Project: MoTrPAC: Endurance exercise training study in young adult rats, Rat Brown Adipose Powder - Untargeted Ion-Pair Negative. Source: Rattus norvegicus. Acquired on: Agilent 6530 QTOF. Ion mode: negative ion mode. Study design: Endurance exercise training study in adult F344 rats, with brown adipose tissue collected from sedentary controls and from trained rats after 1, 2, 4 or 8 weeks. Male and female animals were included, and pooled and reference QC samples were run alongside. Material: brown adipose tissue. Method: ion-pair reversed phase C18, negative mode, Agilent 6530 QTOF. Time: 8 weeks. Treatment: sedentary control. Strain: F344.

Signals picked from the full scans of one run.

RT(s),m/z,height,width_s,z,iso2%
550,1038.024,2.2e3,5,-,-
551,117.020,9.9e3,6,-,-
551,342.006,3.0e3,6,-,-
551,272.994,2.9e3,5,-,-
551,201.997,2.5e3,8,-,-
552,338.066,6.4e3,6,-,-
552,221.005,2.8e3,7,-,-
552,214.987,2.5e3,6,-,-
553,354.061,3.2e3,6,-,-
553,223.979,2.2e3,7,-,-
554,536.069,8.6e3,6,1,10
554,844.161,7.8e3,7,1,-
554,1033.214,4.7e3,5,1,-
554,1055.195,4.5e3,6,1,-
554,866.144,3.3e3,7,1,-
554,862.150,2.6e3,5,-,-
554,1077.176,2.2e3,6,1,-
555,421.064,1.1e4,4,1,-
555,210.029,7.9e3,6,-,-
555,557.091,6.5e3,7,-,-
555,632.100,6.4e3,4,-,-
555,718.148,6.0e3,7,1,-
555,78.960,5.6e3,7,-,-
555,443.046,4.2e3,6,-,-
555,654.080,3.9e3,4,-,-
555,163.937,2.8e3,6,-,-
555,714.112,2.7e3,4,1,-
555,768.127,2.4e3,7,-,-
555,289.996,2.3e3,5,-,-
555,865.117,2.2e3,4,-,-
555,295.007,2.1e3,5,-,-
556,421.027,2.4e3,6,-,-
556,528.024,2.3e3,6,-,-
557,1057.195,2.5e3,5,-,-
557,1035.210,2.1e3,5,-,-
558,846.158,9.7e3,4,1,-
558,824.176,7.2e3,5,1,-
558,404.150,4.5e3,6,-,-
559,783.095,5.9e3,5,1,-
559,124.984,4.5e3,12,-,-
559,960.203,4.3e3,5,1,-
559,714.087,4.0e3,4,-,-
559,322.044,3.9e3,7,-,-
559,720.100,3.8e3,5,1,-
559,805.077,3.8e3,5,1,-
559,711.105,2.3e3,4,-,-
559,868.136,2.1e3,4,1,-
559,799.065,2.1e3,4,-,-
559,982.183,2.1e3,5,-,-
560,837.086,3.9e3,4,-,-
560,815.104,2.8e3,4,-,-
561,689.048,1.0e4,4,1,-
561,1192.105,7.7e3,5,1,-
561,1179.194,5.8e3,5,1,16
561,665.099,3.9e3,5,1,-
561,711.031,3.7e3,4,1,-
561,705.018,2.4e3,4,-,-
562,1170.124,1.1e4,4,1,-
562,672.008,7.3e3,5,1,-
562,1153.084,6.4e3,5,1,-
562,622.068,4.2e3,6,1,-
562,756.984,2.9e3,4,-,-
562,1175.067,2.8e3,3,-,-
562,665.991,2.7e3,6,-,-
562,1177.199,2.5e3,6,1,-
562,912.109,2.3e3,5,1,-
563,650.030,3.1e3,10,-,-
563,839.092,2.7e3,7,1,-
563,133.015,2.1e3,6,-,-
564,953.136,5.0e3,8,1,23
564,704.043,3.6e3,7,-,-
564,825.061,2.6e3,4,-,-
565,706.001,4.4e3,6,-,-
565,1010.075,3.7e3,6,1,-
565,791.994,2.9e3,9,-,-
566,707.016,8.7e3,7,1,9
566,644.029,4.7e3,7,1,15
566,710.058,3.4e3,8,-,-
566,729.002,2.2e3,8,-,-
567,798.012,7.4e3,9,1,-
567,1142.118,6.8e3,6,1,25
567,975.119,3.5e3,10,1,20
567,726.031,3.2e3,8,-,-
568,993.115,8.2e3,4,1,21
568,1015.097,5.6e3,4,1,26
568,1164.100,4.0e3,5,1,-
568,924.266,3.0e3,6,-,-
568,882.989,2.4e3,9,1,-
568,803.106,2.3e3,4,-,-
569,174.041,5.6e3,5,-,-
569,614.129,4.7e3,6,1,-
569,259.019,3.9e3,5,-,-
569,524.114,3.7e3,6,-,-
569,408.015,3.2e3,6,-,-
569,620.015,2.4e3,8,-,-
569,557.019,2.2e3,5,-,-
570,782.144,8.1e3,7,1,12
570,663.088,2.8e3,6,-,-
571,698.123,9.9e3,7,1,-
571,633.127,5.1e3,13,-,-
571,720.105,2.7e3,5,1,-
571,130.944,2.5e3,21,-,-
571,161.914,2.4e3,10,-,-
572,141.017,2.6e3,13,-,-
573,673.052,8.1e3,6,1,11
573,610.056,5.2e3,5,-,-
573,695.033,4.5e3,6,1,-
573,780.012,2.4e3,5,-,-
573,1177.156,2.2e3,5,-,-
574,217.003,2.9e3,29,-,-
575,489.074,6.7e3,5,1,-
575,640.068,3.0e3,6,-,-
575,225.927,2.5e3,11,-,-
576,703.063,3.6e3,8,-,-
577,749.190,1.0e4,6,1,19
577,402.011,3.0e3,6,-,-
577,771.172,2.8e3,5,1,-
578,404.150,4.4e3,6,1,-
578,219.978,2.1e3,15,-,-
579,750.002,6.6e3,6,1,-
579,905.129,3.7e3,6,1,-
579,834.981,3.0e3,5,-,-
579,662.051,2.7e3,6,1,-
579,743.985,2.4e3,5,-,-
579,927.109,2.4e3,8,1,-
579,302.996,2.4e3,6,-,-
580,1183.081,4.9e3,6,1,-
580,382.101,4.5e3,5,-,-
580,687.051,4.1e3,8,1,19
580,659.008,4.0e3,6,-,-
580,1155.085,2.7e3,4,1,-
580,1177.070,2.5e3,5,1,27
580,834.087,2.5e3,5,1,-
580,1192.197,2.4e3,6,1,35
580,1170.216,2.1e3,6,-,-
581,682.128,1.1e4,13,-,-
581,810.048,7.1e3,5,1,-
581,135.030,3.5e3,7,-,-
581,832.033,3.2e3,5,1,-
582,1023.070,7.7e3,4,1,17
582,207.015,4.4e3,6,-,-
582,228.997,2.9e3,5,-,-
582,1045.052,2.7e3,4,1,-
583,160.044,6.5e3,5,-,-
583,962.066,6.1e3,5,1,-
583,526.995,5.2e3,5,-,-
583,245.023,3.4e3,6,-,-
583,633.000,2.2e3,5,-,-
583,672.019,2.2e3,4,-,-
584,424.977,3.5e3,5,-,-
584,678.096,3.3e3,6,-,-
584,846.021,3.2e3,4,-,-
584,463.999,2.7e3,5,-,-
584,868.002,2.6e3,4,-,-
585,487.973,6.4e3,5,-,-
585,509.954,3.2e3,5,-,-
585,504.078,2.7e3,5,-,-
586,137.038,5.2e3,4,-,-
586,369.277,3.9e3,7,1,-
586,683.132,3.0e3,13,-,-
586,184.987,2.4e3,6,-,-
587,195.993,8.5e3,5,-,-
587,939.067,8.1e3,4,-,-
587,1146.068,5.2e3,4,-,-
587,59.015,5.1e3,19,-,-
587,849.028,4.2e3,4,-,-
587,554.089,4.0e3,5,-,-
587,1185.091,3.9e3,4,1,34
587,649.075,2.6e3,8,-,-
587,928.063,2.5e3,5,-,-
587,1089.131,2.2e3,5,-,-
588,124.008,3.6e3,7,-,-
589,455.058,1.1e4,5,1,-
589,444.024,2.6e3,6,-,-
589,961.986,2.5e3,4,-,-
590,709.112,2.7e3,6,1,-
590,670.048,2.2e3,7,-,-
591,904.016,8.0e3,4,-,-
591,1001.985,3.6e3,4,1,-
592,806.049,7.3e3,5,1,-
592,760.070,3.5e3,5,-,-
592,800.034,2.7e3,5,-,-
592,1107.141,2.7e3,8,1,-
592,925.999,2.5e3,4,-,-
593,765.063,4.8e3,7,-,-
593,725.098,4.6e3,6,1,-
593,1011.179,3.5e3,6,1,-
593,749.095,2.7e3,7,1,-
593,768.103,2.6e3,7,1,-
593,1068.120,2.2e3,7,1,-
593,891.024,2.1e3,3,-,-
594,662.102,1.0e4,7,1,-
594,771.078,8.8e3,6,1,-
594,540.054,7.1e3,6,1,-
594,1004.113,6.8e3,4,-,-
594,1189.113,4.1e3,4,1,-
594,1026.096,3.0e3,4,-,-
595,1135.111,1.1e4,5,1,17
595,523.991,8.7e3,6,1,-
595,1089.132,5.3e3,6,1,-
